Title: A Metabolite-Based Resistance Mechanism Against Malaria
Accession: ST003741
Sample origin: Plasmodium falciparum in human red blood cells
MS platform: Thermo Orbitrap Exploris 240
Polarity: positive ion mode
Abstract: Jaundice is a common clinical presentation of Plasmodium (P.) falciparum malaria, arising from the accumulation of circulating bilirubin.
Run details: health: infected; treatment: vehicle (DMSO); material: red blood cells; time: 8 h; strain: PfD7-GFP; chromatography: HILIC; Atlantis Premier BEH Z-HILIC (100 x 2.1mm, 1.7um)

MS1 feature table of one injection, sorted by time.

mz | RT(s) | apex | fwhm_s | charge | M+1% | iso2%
801.2047 | 995 | 2.6e5 | 7 | - | - | -
889.4680 | 995 | 2.4e5 | 6 | - | - | -
88.5504 | 995 | 1.7e5 | 74 | - | - | -
850.3921 | 995 | 4.7e5 | 8 | - | - | -
848.0515 | 995 | 3.1e5 | 8 | - | - | -
839.4423 | 995 | 3.0e5 | 24 | - | - | -
848.2722 | 995 | 2.6e5 | 20 | - | - | -
795.6309 | 995 | 2.5e5 | 6 | - | - | -
850.1108 | 995 | 2.3e5 | 17 | - | - | -
798.9459 | 995 | 2.1e5 | 4 | - | - | -
888.5260 | 995 | 1.7e5 | 9 | - | - | -
793.4708 | 995 | 1.7e5 | 8 | - | - | -
797.8947 | 996 | 5.6e5 | 6 | - | - | -
794.9462 | 996 | 4.1e5 | 18 | - | - | -
721.0006 | 996 | 3.8e5 | 6 | - | - | -
756.4500 | 996 | 3.3e5 | 20 | - | - | -
793.9455 | 996 | 3.3e5 | 5 | - | - | -
794.4199 | 996 | 3.1e5 | 6 | - | - | -
794.1548 | 996 | 2.9e5 | 13 | - | - | -
888.4086 | 996 | 2.4e5 | 32 | - | - | -
795.8397 | 996 | 2.3e5 | 7 | - | - | -
804.3638 | 996 | 1.8e5 | 9 | - | - | -
801.2589 | 996 | 1.8e5 | 9 | - | - | -
839.9984 | 997 | 3.6e5 | 14 | - | - | -
796.6837 | 997 | 2.6e5 | 5 | - | - | -
194.1172 | 997 | 1.5e5 | 14 | - | - | -
758.2497 | 998 | 4.9e5 | 11 | - | - | -
846.6065 | 998 | 4.2e5 | 10 | - | - | -
840.8315 | 998 | 3.1e5 | 21 | - | - | -
794.1040 | 998 | 2.1e5 | 10 | - | - | -
250.9602 | 998 | 2.0e5 | 15 | - | - | -
798.6842 | 999 | 4.0e5 | 7 | - | - | -
844.1083 | 999 | 3.3e5 | 29 | - | - | -
805.8415 | 999 | 3.0e5 | 17 | - | - | -
848.1064 | 999 | 2.7e5 | 19 | - | - | -
892.8791 | 999 | 2.4e5 | 7 | - | - | -
845.6605 | 999 | 1.9e5 | 7 | 3 | 113 | -
839.3845 | 1000 | 3.8e5 | 12 | - | - | -
759.7007 | 1000 | 2.8e5 | 29 | - | - | -
895.9348 | 1000 | 2.5e5 | 7 | - | - | -
839.0000 | 1001 | 5.3e5 | 8 | 2 | 69 | -
758.4502 | 1001 | 5.3e5 | 19 | - | - | -
893.4686 | 1001 | 4.9e5 | 17 | - | - | -
894.6438 | 1001 | 4.6e5 | 20 | - | - | -
840.1093 | 1001 | 4.3e5 | 6 | - | - | -
796.4732 | 1001 | 4.3e5 | 31 | - | - | -
760.5494 | 1001 | 3.9e5 | 13 | - | - | -
858.2259 | 1001 | 3.6e5 | 22 | - | - | -
888.7007 | 1001 | 3.1e5 | 12 | - | - | -
845.7728 | 1001 | 3.1e5 | 11 | - | - | -
846.3290 | 1001 | 3.1e5 | 10 | - | - | -
848.7182 | 1001 | 3.0e5 | 8 | - | - | -
795.4720 | 1001 | 2.8e5 | 8 | - | - | -
804.3123 | 1001 | 2.7e5 | 9 | - | - | -
887.5257 | 1001 | 2.7e5 | 21 | - | - | -
849.1641 | 1001 | 2.5e5 | 5 | - | - | -
886.6457 | 1001 | 2.5e5 | 17 | - | - | -
112.0060 | 1001 | 2.4e5 | 11 | - | - | -
794.4718 | 1001 | 2.1e5 | 12 | - | - | -
803.3137 | 1001 | 2.0e5 | 14 | - | - | -
888.7624 | 1001 | 1.8e5 | 8 | - | - | -
844.8858 | 1002 | 4.9e5 | 8 | - | - | -
893.7032 | 1002 | 4.8e5 | 14 | 1 | 82 | -
845.1635 | 1002 | 4.6e5 | 12 | 1 | 65 | -
844.0531 | 1002 | 4.5e5 | 8 | - | - | -
795.3646 | 1002 | 3.8e5 | 6 | - | - | -
722.2853 | 1002 | 3.8e5 | 8 | - | - | -
894.8187 | 1002 | 3.6e5 | 12 | - | - | -
800.7880 | 1002 | 3.5e5 | 12 | - | - | -
846.4966 | 1002 | 3.4e5 | 20 | - | - | -
800.8927 | 1002 | 3.3e5 | 8 | - | - | -
803.5760 | 1002 | 3.2e5 | 8 | - | - | -
801.6808 | 1002 | 2.9e5 | 9 | - | - | -
837.1625 | 1002 | 2.8e5 | 6 | - | - | -
795.4187 | 1002 | 2.6e5 | 18 | - | - | -
888.2328 | 1002 | 2.5e5 | 13 | - | - | -
804.4710 | 1002 | 2.2e5 | 16 | - | - | -
111.0093 | 1002 | 1.9e5 | 9 | - | - | -
897.3458 | 1002 | 1.5e5 | 9 | - | - | -
758.2999 | 1003 | 4.9e5 | 16 | - | - | -
800.4188 | 1003 | 4.8e5 | 20 | - | - | -
223.9886 | 1003 | 4.7e5 | 10 | - | - | -
760.4989 | 1003 | 4.3e5 | 6 | - | - | -
241.9993 | 1003 | 4.1e5 | 10 | - | - | -
891.6457 | 1003 | 3.8e5 | 44 | - | - | -
891.3523 | 1003 | 3.7e5 | 17 | - | - | -
891.5855 | 1003 | 3.6e5 | 17 | - | - | -
846.2180 | 1003 | 3.3e5 | 7 | - | - | -
893.6444 | 1003 | 3.2e5 | 22 | - | - | -
801.7340 | 1003 | 3.1e5 | 22 | - | - | -
800.1546 | 1003 | 2.9e5 | 6 | - | - | -
192.0615 | 1003 | 2.7e5 | 6 | - | - | -
794.2615 | 1003 | 2.7e5 | 23 | - | - | -
849.8834 | 1003 | 2.3e5 | 9 | - | - | -
885.5797 | 1003 | 2.3e5 | 10 | - | - | -
128.0190 | 1004 | 5.5e5 | 11 | - | - | -
155.0299 | 1004 | 5.4e5 | 10 | - | - | -
798.6312 | 1004 | 5.3e5 | 13 | 1 | 55 | 97
805.5810 | 1004 | 4.2e5 | 15 | - | - | -
806.8414 | 1004 | 4.2e5 | 7 | - | - | -
850.1671 | 1004 | 3.8e5 | 20 | - | - | -
800.5231 | 1004 | 3.6e5 | 18 | - | - | -
845.2736 | 1004 | 3.5e5 | 8 | - | - | -
894.5838 | 1004 | 3.3e5 | 11 | - | - | -
760.5991 | 1004 | 3.3e5 | 13 | - | - | -
847.6058 | 1004 | 3.0e5 | 5 | - | - | -
848.8870 | 1004 | 2.6e5 | 14 | - | - | -
846.3847 | 1004 | 2.6e5 | 12 | - | - | -
94.0448 | 1004 | 2.4e5 | 6 | - | - | -
897.8175 | 1004 | 2.2e5 | 8 | - | - | -
840.7229 | 1005 | 4.9e5 | 12 | - | - | -
887.2895 | 1005 | 4.4e5 | 10 | - | - | -
839.9414 | 1005 | 4.2e5 | 17 | - | - | -
758.1496 | 1005 | 3.9e5 | 19 | 2 | 124 | -
799.6828 | 1005 | 3.8e5 | 15 | - | - | -
846.4414 | 1005 | 3.8e5 | 12 | - | - | -
839.1636 | 1005 | 3.4e5 | 20 | 3 | 109 | -
848.9963 | 1005 | 3.1e5 | 6 | - | - | -
337.9689 | 1005 | 3.0e5 | 10 | - | - | -
799.7866 | 1005 | 2.9e5 | 28 | - | - | -
802.1024 | 1005 | 2.8e5 | 16 | - | - | -
802.8373 | 1005 | 2.7e5 | 12 | - | - | -
802.4687 | 1005 | 2.3e5 | 5 | - | - | -
803.3657 | 1005 | 2.2e5 | 19 | - | - | -
836.8849 | 1005 | 2.2e5 | 7 | - | - | -
760.7985 | 1005 | 2.2e5 | 11 | - | - | -
889.7629 | 1006 | 5.5e5 | 16 | - | - | -
844.9968 | 1006 | 4.0e5 | 12 | - | - | -
847.5506 | 1006 | 3.6e5 | 10 | 2 | 69 | -
846.2753 | 1006 | 3.6e5 | 6 | - | - | -
758.2001 | 1006 | 3.5e5 | 22 | 2 | 99 | -
805.7933 | 1006 | 3.3e5 | 7 | - | - | -
798.7898 | 1006 | 3.2e5 | 14 | - | - | -
887.2327 | 1006 | 3.2e5 | 22 | - | - | -
837.4972 | 1006 | 3.0e5 | 6 | - | - | -
851.4958 | 1006 | 2.8e5 | 4 | - | - | -
847.8843 | 1006 | 2.7e5 | 21 | - | - | -
848.7755 | 1006 | 2.6e5 | 19 | - | - | -
890.1762 | 1006 | 2.6e5 | 16 | - | - | -
805.3645 | 1006 | 2.6e5 | 8 | - | - | -
798.7362 | 1006 | 2.6e5 | 8 | - | - | -
839.8864 | 1006 | 2.4e5 | 6 | - | - | -
848.8285 | 1006 | 2.3e5 | 10 | - | - | -
802.6289 | 1006 | 2.3e5 | 6 | - | - | -
723.1444 | 1006 | 2.2e5 | 21 | - | - | -
846.5517 | 1006 | 1.8e5 | 16 | - | - | -
794.8920 | 1007 | 5.1e5 | 15 | 1 | 45 | -
800.6819 | 1007 | 4.9e5 | 14 | - | - | -
847.9957 | 1007 | 3.6e5 | 19 | - | - | -
801.5758 | 1007 | 2.8e5 | 15 | - | - | -
845.4403 | 1007 | 2.5e5 | 6 | - | - | -
893.1154 | 1008 | 5.2e5 | 15 | - | - | -
758.6005 | 1008 | 4.7e5 | 12 | - | - | -
805.4217 | 1008 | 3.4e5 | 14 | - | - | -
846.1081 | 1008 | 3.3e5 | 30 | - | - | -
723.3823 | 1008 | 3.3e5 | 36 | - | - | -
756.3497 | 1008 | 3.2e5 | 6 | - | - | -
850.0557 | 1008 | 2.8e5 | 6 | 3 | 98 | -
795.2607 | 1008 | 2.6e5 | 18 | - | - | -
722.4289 | 1008 | 2.4e5 | 12 | - | - | -
891.4688 | 1008 | 4.3e5 | 10 | - | - | -
893.5857 | 1008 | 4.2e5 | 8 | - | - | -
839.3313 | 1008 | 4.0e5 | 6 | - | - | -
277.1579 | 1008 | 3.5e5 | 7 | - | - | -
893.0566 | 1008 | 3.5e5 | 37 | - | - | -
889.5264 | 1008 | 3.4e5 | 12 | - | - | -
795.3155 | 1008 | 2.6e5 | 25 | - | - | -
847.2732 | 1008 | 2.5e5 | 8 | - | - | -
758.1005 | 1008 | 2.3e5 | 9 | - | - | -
858.1145 | 1008 | 2.0e5 | 10 | - | - | -
841.8340 | 1009 | 5.3e5 | 7 | - | - | -
889.7039 | 1009 | 5.0e5 | 26 | - | - | -
794.6836 | 1009 | 4.6e5 | 15 | - | - | -
838.6650 | 1009 | 4.2e5 | 15 | - | - | -
802.4179 | 1009 | 4.2e5 | 25 | - | - | -
889.0567 | 1009 | 3.5e5 | 11 | - | - | -
887.3494 | 1009 | 3.1e5 | 35 | - | - | -
837.8845 | 1009 | 3.1e5 | 17 | - | - | -
894.7621 | 1009 | 2.6e5 | 23 | - | - | -
893.8780 | 1009 | 2.5e5 | 6 | - | - | -
795.1029 | 1009 | 2.0e5 | 9 | - | - | -
804.6833 | 1009 | 1.7e5 | 9 | - | - | -
836.9405 | 1009 | 1.6e5 | 6 | 3 | 130 | -
838.0536 | 1010 | 4.7e5 | 18 | - | - | -
757.7017 | 1010 | 4.5e5 | 21 | - | - | -
799.6322 | 1010 | 3.3e5 | 22 | - | - | -
894.2886 | 1010 | 2.9e5 | 12 | - | - | -
839.4405 | 1010 | 2.8e5 | 17 | - | - | -
779.3354 | 1010 | 2.2e5 | 12 | - | - | -
848.3289 | 1010 | 1.9e5 | 16 | - | - | -
897.6410 | 1010 | 1.6e5 | 6 | - | - | -
895.3454 | 1010 | 1.6e5 | 6 | - | - | -
801.9940 | 1010 | 1.4e5 | 11 | - | - | -
839.7203 | 1011 | 4.4e5 | 7 | - | - | -
228.1954 | 1011 | 3.7e5 | 198 | - | - | -
848.1620 | 1011 | 3.4e5 | 12 | - | - | -
847.9422 | 1011 | 3.3e5 | 9 | - | - | -
840.0541 | 1011 | 2.6e5 | 24 | - | - | -
887.4080 | 1011 | 2.5e5 | 15 | - | - | -
74.0599 | 1011 | 1.6e5 | 9 | - | - | -
721.0967 | 1012 | 4.1e5 | 11 | - | - | -
843.3313 | 1012 | 3.5e5 | 7 | - | - | -
798.6847 | 1012 | 3.3e5 | 6 | - | - | -
756.5992 | 1012 | 3.2e5 | 8 | - | - | -
756.3998 | 1012 | 3.1e5 | 12 | - | - | -
837.4401 | 1012 | 3.1e5 | 7 | - | - | -
796.6317 | 1012 | 2.7e5 | 7 | - | - | -
813.2146 | 1012 | 2.5e5 | 16 | - | - | -
760.4487 | 1012 | 2.2e5 | 13 | - | - | -
762.3972 | 1012 | 1.8e5 | 10 | - | - | -
793.2085 | 1012 | 1.8e5 | 14 | - | - | -
802.8892 | 1012 | 1.5e5 | 8 | - | - | -
849.4389 | 1012 | 1.4e5 | 12 | - | - | -
721.3829 | 1013 | 4.8e5 | 7 | - | - | -
891.5279 | 1013 | 4.0e5 | 26 | - | - | -
848.2206 | 1013 | 3.1e5 | 14 | - | - | -
795.8401 | 1013 | 3.1e5 | 11 | - | - | -
795.5262 | 1013 | 2.7e5 | 11 | - | - | -
795.4734 | 1013 | 2.3e5 | 7 | - | - | -
849.2736 | 1013 | 2.1e5 | 13 | - | - | -
759.8474 | 1013 | 1.9e5 | 7 | - | - | -
804.6285 | 1013 | 1.9e5 | 10 | - | - | -
759.2510 | 1014 | 5.2e5 | 18 | - | - | -
840.6649 | 1014 | 4.3e5 | 11 | - | - | -
846.8284 | 1014 | 4.2e5 | 11 | - | - | -
844.6624 | 1014 | 3.9e5 | 21 | - | - | -
837.9978 | 1014 | 3.4e5 | 29 | - | - | -
793.9976 | 1014 | 3.0e5 | 19 | - | - | -
795.0522 | 1014 | 3.0e5 | 12 | - | - | -
797.8423 | 1014 | 2.8e5 | 8 | - | - | -
760.5496 | 1014 | 2.1e5 | 7 | - | - | -
798.9466 | 1014 | 1.9e5 | 9 | - | - | -
896.2905 | 1014 | 1.7e5 | 14 | - | - | -
802.1543 | 1015 | 4.7e5 | 6 | - | - | -
839.5544 | 1015 | 3.7e5 | 14 | - | - | -
796.4214 | 1015 | 3.6e5 | 37 | - | - | -
800.3132 | 1015 | 3.1e5 | 36 | - | - | -
805.6343 | 1015 | 3.0e5 | 14 | - | - | -
885.5226 | 1015 | 2.6e5 | 23 | - | - | -
894.5852 | 1015 | 2.5e5 | 7 | - | - | -
779.7911 | 1015 | 2.5e5 | 26 | - | - | -
845.7188 | 1015 | 2.3e5 | 10 | - | - | -
893.9362 | 1016 | 3.6e5 | 34 | - | - | -
797.7370 | 1016 | 3.4e5 | 10 | - | - | -
894.1132 | 1016 | 3.4e5 | 17 | - | - | -
802.5223 | 1016 | 3.3e5 | 20 | - | - | -
813.1095 | 1016 | 2.9e5 | 15 | - | - | -
813.2677 | 1016 | 2.0e5 | 12 | - | - | -
896.8185 | 1016 | 1.9e5 | 8 | - | - | -
887.7597 | 1016 | 1.3e5 | 7 | - | - | -
755.1493 | 1017 | 2.5e5 | 16 | - | - | -
887.5854 | 1017 | 2.5e5 | 9 | - | - | -
760.1975 | 1017 | 2.5e5 | 12 | - | - | -
848.1059 | 1017 | 2.2e5 | 10 | - | - | -
805.4225 | 1017 | 2.1e5 | 9 | - | - | -
88.5738 | 1017 | 1.9e5 | 40 | - | - | -
757.9503 | 1017 | 1.6e5 | 8 | - | - | -
801.4176 | 1017 | 1.5e5 | 10 | - | - | -
88.5855 | 1017 | 1.1e5 | 8 | - | - | -
800.1548 | 1018 | 4.3e5 | 23 | - | - | -
756.5005 | 1018 | 4.1e5 | 30 | - | - | -
794.0506 | 1018 | 3.6e5 | 34 | - | - | -
846.7179 | 1018 | 3.6e5 | 18 | - | - | -
756.4508 | 1018 | 3.2e5 | 7 | - | - | -
759.9976 | 1018 | 3.1e5 | 24 | - | - | -
803.4176 | 1018 | 2.7e5 | 13 | - | - | -
88.5679 | 1018 | 2.2e5 | 38 | - | - | -
846.6081 | 1018 | 2.2e5 | 10 | - | - | -
793.8378 | 1018 | 2.0e5 | 6 | - | - | -
888.9958 | 1018 | 1.9e5 | 6 | - | - | -
888.7026 | 1018 | 1.6e5 | 8 | - | - | -
838.4424 | 1019 | 2.4e5 | 23 | - | - | -
794.4717 | 1019 | 2.2e5 | 6 | - | - | -
845.8847 | 1019 | 2.0e5 | 9 | - | - | -
795.9999 | 1019 | 1.9e5 | 6 | - | - | -
844.7739 | 1020 | 3.9e5 | 19 | - | - | -
844.1624 | 1020 | 3.3e5 | 21 | - | - | -
858.3922 | 1020 | 3.2e5 | 11 | - | - | -
887.8804 | 1020 | 3.0e5 | 24 | - | - | -
799.8382 | 1020 | 2.6e5 | 7 | - | - | -
760.0976 | 1020 | 2.6e5 | 20 | - | - | -
839.3876 | 1020 | 2.5e5 | 11 | - | - | -
838.3871 | 1020 | 2.5e5 | 35 | - | - | -
888.5276 | 1020 | 2.2e5 | 15 | - | - | -
199.1801 | 1020 | 1.3e5 | 14 | - | - | -
136.0615 | 1020 | 1.1e5 | 6 | - | - | -
799.9965 | 1021 | 4.0e5 | 12 | - | - | -
847.0506 | 1021 | 3.4e5 | 32 | - | - | -
894.0534 | 1021 | 3.4e5 | 14 | - | - | -
889.5275 | 1021 | 3.0e5 | 19 | - | - | -
799.7362 | 1021 | 2.4e5 | 5 | - | - | -
887.7006 | 1021 | 1.7e5 | 4 | - | - | -
754.2980 | 1021 | 1.7e5 | 15 | - | - | -
843.1077 | 1021 | 1.4e5 | 10 | - | - | -
844.3290 | 1021 | 4.6e5 | 26 | - | - | -
802.3131 | 1021 | 4.0e5 | 7 | 1 | 38 | -
800.2070 | 1021 | 3.9e5 | 22 | - | - | -
794.1030 | 1021 | 3.7e5 | 16 | 1 | 50 | -
857.4685 | 1021 | 3.5e5 | 40 | - | - | -
793.9442 | 1021 | 3.4e5 | 5 | - | - | -
837.2754 | 1021 | 2.5e5 | 5 | - | - | -
837.3862 | 1021 | 2.2e5 | 6 | - | - | -
885.7425 | 1021 | 1.9e5 | 7 | - | - | -
798.8394 | 1021 | 1.7e5 | 7 | - | - | -
721.6216 | 1021 | 1.6e5 | 7 | - | - | -
894.3476 | 1022 | 3.4e5 | 25 | - | - | -
887.4678 | 1022 | 2.7e5 | 16 | - | - | -
794.9995 | 1022 | 2.3e5 | 25 | - | - | -
805.7940 | 1022 | 2.1e5 | 4 | - | - | -
848.1630 | 1022 | 2.0e5 | 6 | - | - | -
886.6407 | 1022 | 1.6e5 | 4 | - | - | -
886.4076 | 1022 | 1.4e5 | 8 | - | - | -
838.2749 | 1023 | 3.4e5 | 14 | - | - | -
838.5546 | 1023 | 3.2e5 | 20 | - | - | -
759.2007 | 1023 | 2.8e5 | 11 | 2 | 54 | -
723.2879 | 1023 | 2.5e5 | 20 | - | - | -
800.1020 | 1023 | 2.3e5 | 9 | - | - | -
795.7363 | 1023 | 2.1e5 | 17 | - | - | -
795.0524 | 1023 | 1.9e5 | 11 | - | - | -
893.7027 | 1023 | 1.8e5 | 6 | - | - | -
849.6603 | 1023 | 1.7e5 | 16 | - | - | -
755.1994 | 1023 | 1.4e5 | 13 | - | - | -
847.3275 | 1023 | 1.3e5 | 8 | - | - | -
795.4729 | 1024 | 3.5e5 | 7 | - | - | -
891.5281 | 1024 | 2.6e5 | 24 | - | - | -
795.1569 | 1024 | 2.2e5 | 14 | - | - | -
184.0730 | 1024 | 1.8e5 | 35 | - | - | -
886.2367 | 1024 | 1.7e5 | 6 | - | - | -
894.1709 | 1025 | 4.3e5 | 15 | - | - | -
797.8423 | 1025 | 3.9e5 | 23 | - | - | -
896.6428 | 1025 | 3.5e5 | 30 | - | - | -
892.5864 | 1025 | 3.4e5 | 7 | - | - | -
759.1499 | 1025 | 2.6e5 | 20 | - | - | -
794.3146 | 1025 | 2.4e5 | 24 | - | - | -
889.4684 | 1025 | 2.3e5 | 10 | - | - | -
795.6307 | 1025 | 1.8e5 | 7 | - | - | -
779.4265 | 1026 | 3.6e5 | 14 | - | - | -
840.7773 | 1026 | 2.6e5 | 19 | - | - | -
885.4065 | 1026 | 2.4e5 | 13 | - | - | -
794.2614 | 1026 | 2.2e5 | 6 | - | - | -
793.8416 | 1026 | 2.2e5 | 7 | - | - | -
758.2507 | 1026 | 2.2e5 | 6 | - | - | -
850.1699 | 1026 | 1.9e5 | 14 | - | - | -
760.0468 | 1026 | 1.8e5 | 9 | - | - | -
762.2472 | 1026 | 1.8e5 | 6 | - | - | -
714.7253 | 1026 | 1.6e5 | 8 | - | - | -
841.8892 | 1027 | 4.6e5 | 7 | - | - | -
762.2976 | 1027 | 3.5e5 | 7 | - | - | -
813.2686 | 1027 | 3.1e5 | 25 | - | - | -
802.5767 | 1027 | 2.6e5 | 22 | - | - | -
896.7591 | 1027 | 2.5e5 | 7 | - | - | -
849.6047 | 1027 | 2.2e5 | 8 | 2 | 112 | -
714.6420 | 1027 | 1.9e5 | 4 | - | - | -
772.5548 | 1027 | 1.4e5 | 13 | - | - | -
796.0518 | 1028 | 4.4e5 | 7 | - | - | -
891.4108 | 1028 | 4.0e5 | 23 | - | - | -
759.5519 | 1028 | 4.0e5 | 22 | - | - | -
850.3369 | 1028 | 3.7e5 | 13 | - | - | -
794.1549 | 1028 | 3.6e5 | 18 | - | - | -
840.1100 | 1028 | 3.1e5 | 25 | - | - | -
755.2499 | 1028 | 3.0e5 | 8 | - | - | -
894.5832 | 1028 | 2.7e5 | 11 | - | - | -
850.5591 | 1028 | 2.7e5 | 15 | - | - | -
858.2261 | 1028 | 2.5e5 | 11 | - | - | -
793.8941 | 1028 | 2.4e5 | 16 | - | - | -
723.4306 | 1028 | 2.3e5 | 22 | - | - | -
895.4058 | 1028 | 2.3e5 | 8 | - | - | -
886.3502 | 1028 | 2.3e5 | 7 | - | - | -
837.1079 | 1028 | 2.3e5 | 8 | - | - | -
795.4201 | 1028 | 2.2e5 | 18 | - | - | -
800.5240 | 1028 | 2.1e5 | 14 | - | - | -
93.4636 | 1028 | 1.9e5 | 38 | - | - | -
894.7622 | 1028 | 1.9e5 | 10 | - | - | -
800.6280 | 1028 | 1.8e5 | 8 | - | - | -
93.4574 | 1028 | 1.4e5 | 17 | - | - | -
98.9679 | 1028 | 1.4e5 | 39 | - | - | -
88.5855 | 1028 | 1.2e5 | 5 | - | - | -
840.2211 | 1029 | 4.5e5 | 17 | - | - | -
797.5802 | 1029 | 4.1e5 | 28 | - | - | -
893.8177 | 1029 | 3.1e5 | 7 | - | - | -
894.5251 | 1029 | 3.0e5 | 7 | - | - | -
797.6844 | 1029 | 3.0e5 | 32 | - | - | -
887.9378 | 1029 | 2.9e5 | 16 | - | - | -
723.1923 | 1029 | 2.3e5 | 8 | - | - | -
858.3936 | 1029 | 2.2e5 | 18 | - | - | -
845.7729 | 1029 | 2.0e5 | 13 | 2 | 80 | -
886.9973 | 1029 | 1.8e5 | 4 | - | - | -
714.8095 | 1029 | 1.7e5 | 10 | - | - | -
887.4072 | 1030 | 3.3e5 | 13 | - | - | -
892.9384 | 1030 | 2.8e5 | 35 | - | - | -
839.1647 | 1030 | 2.7e5 | 22 | - | - | -
893.5862 | 1030 | 2.7e5 | 23 | - | - | -
802.2072 | 1030 | 2.6e5 | 31 | - | - | -
839.2212 | 1030 | 2.5e5 | 38 | - | - | -
858.2815 | 1030 | 2.3e5 | 28 | - | - | -
795.2615 | 1030 | 2.2e5 | 9 | - | - | -
813.4265 | 1030 | 2.0e5 | 7 | - | - | -
858.5044 | 1030 | 1.8e5 | 10 | - | - | -
688.4564 | 1030 | 1.7e5 | 27 | - | - | -
897.5805 | 1030 | 1.6e5 | 6 | - | - | -
